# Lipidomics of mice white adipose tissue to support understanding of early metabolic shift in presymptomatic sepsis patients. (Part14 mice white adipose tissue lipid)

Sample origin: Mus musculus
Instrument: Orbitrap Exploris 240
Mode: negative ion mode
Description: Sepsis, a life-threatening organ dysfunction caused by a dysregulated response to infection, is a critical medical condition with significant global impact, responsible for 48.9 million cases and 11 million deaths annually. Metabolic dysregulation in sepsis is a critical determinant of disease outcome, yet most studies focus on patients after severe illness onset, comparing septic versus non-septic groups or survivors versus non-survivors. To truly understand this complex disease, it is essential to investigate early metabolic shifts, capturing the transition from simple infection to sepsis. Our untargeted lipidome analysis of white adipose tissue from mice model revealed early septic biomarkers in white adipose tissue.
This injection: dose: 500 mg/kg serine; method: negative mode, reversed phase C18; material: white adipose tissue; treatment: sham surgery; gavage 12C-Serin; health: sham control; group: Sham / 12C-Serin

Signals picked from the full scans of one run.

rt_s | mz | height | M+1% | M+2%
46 | 227.005 | 2.4e5 | - | -
46 | 378.950 | 2.3e5 | - | -
46 | 310.870 | 2.3e5 | - | -
46 | 421.226 | 2.2e5 | - | -
46 | 227.493 | 1.7e5 | - | -
46 | 201.071 | 1.6e5 | - | -
46 | 670.251 | 1.6e5 | - | -
46 | 456.992 | 1.6e5 | - | -
46 | 277.184 | 1.4e5 | - | -
46 | 418.894 | 9.8e4 | - | -
46 | 338.984 | 4.8e5 | - | -
46 | 241.057 | 4.5e5 | - | -
46 | 459.980 | 3.5e5 | - | -
46 | 476.011 | 2.4e5 | - | -
46 | 465.982 | 2.0e5 | - | -
46 | 581.927 | 1.8e5 | - | -
46 | 508.875 | 1.7e5 | - | -
46 | 638.833 | 1.4e5 | - | -
47 | 400.972 | 2.9e5 | - | -
47 | 330.953 | 2.5e5 | - | -
47 | 326.188 | 8.4e4 | - | -
48 | 371.040 | 3.7e5 | - | -
48 | 329.030 | 3.6e5 | - | -
48 | 434.872 | 2.9e5 | - | -
48 | 386.931 | 2.5e5 | - | -
48 | 329.964 | 2.0e5 | - | -
48 | 390.943 | 1.7e5 | - | -
48 | 202.073 | 1.4e5 | - | -
48 | 369.080 | 1.3e5 | - | -
48 | 297.153 | 3.7e5 | - | -
48 | 361.929 | 2.6e5 | - | -
48 | 441.940 | 2.3e5 | - | -
48 | 423.016 | 2.3e5 | - | -
48 | 293.087 | 1.7e5 | - | -
48 | 388.927 | 1.6e5 | - | -
49 | 682.054 | 1.7e5 | - | -
49 | 451.016 | 4.4e5 | - | -
49 | 818.110 | 4.2e5 | 81 | 57
49 | 612.024 | 4.0e5 | 50 | -
49 | 469.941 | 3.8e5 | - | -
49 | 285.065 | 3.7e5 | - | -
49 | 283.066 | 3.3e5 | - | -
49 | 417.046 | 3.2e5 | - | -
49 | 407.932 | 3.1e5 | 28 | -
49 | 434.010 | 2.7e5 | - | -
49 | 622.052 | 2.6e5 | - | -
49 | 371.065 | 2.6e5 | - | -
49 | 417.961 | 2.4e5 | - | -
49 | 607.985 | 2.4e5 | - | -
49 | 445.040 | 2.0e5 | - | -
49 | 471.938 | 1.8e5 | - | -
49 | 461.909 | 1.8e5 | - | -
49 | 367.987 | 1.7e5 | - | -
49 | 423.981 | 1.3e5 | - | -
50 | 477.964 | 4.9e5 | 39 | 58
50 | 415.086 | 4.8e5 | 22 | -
50 | 391.963 | 4.7e5 | 19 | -
50 | 403.895 | 4.3e5 | 19 | -
50 | 469.021 | 2.3e5 | - | -
50 | 444.040 | 2.0e5 | - | -
50 | 459.912 | 1.9e5 | - | -
50 | 432.936 | 1.1e5 | - | -
51 | 459.039 | 4.3e5 | 35 | 30
51 | 532.083 | 4.1e5 | - | -
51 | 540.116 | 4.0e5 | - | -
51 | 487.993 | 4.0e5 | - | -
51 | 511.162 | 3.5e5 | 47 | -
51 | 311.223 | 3.3e5 | - | -
51 | 511.989 | 9.9e4 | - | -
51 | 683.055 | 9.0e4 | - | -
51 | 378.918 | 8.1e4 | - | -
51 | 446.845 | 7.0e4 | - | -
51 | 346.054 | 3.3e5 | - | -
51 | 494.109 | 2.5e5 | - | -
51 | 309.207 | 2.0e5 | - | -
51 | 338.022 | 1.8e5 | - | -
52 | 309.174 | 2.1e5 | - | -
53 | 568.129 | 3.1e5 | - | -
53 | 623.109 | 3.0e5 | - | -
53 | 569.130 | 2.7e5 | - | -
53 | 396.001 | 1.5e5 | - | -
53 | 201.802 | 7.8e4 | - | -
53 | 525.988 | 4.3e5 | 26 | -
53 | 497.954 | 4.1e5 | - | -
53 | 297.047 | 3.3e5 | 26 | -
53 | 473.054 | 3.3e5 | - | -
53 | 299.026 | 2.5e5 | - | -
53 | 499.951 | 2.3e5 | 43 | -
53 | 678.080 | 2.2e5 | 57 | -
53 | 445.059 | 2.1e5 | - | -
53 | 716.052 | 2.1e5 | - | -
53 | 472.054 | 2.1e5 | - | -
53 | 474.992 | 1.9e5 | - | -
53 | 401.052 | 1.9e5 | - | -
53 | 479.030 | 1.8e5 | - | -
53 | 651.122 | 1.7e5 | - | -
53 | 481.950 | 1.6e5 | - | -
53 | 491.979 | 1.6e5 | - | -
53 | 464.962 | 1.4e5 | - | -
53 | 517.958 | 1.1e5 | - | -
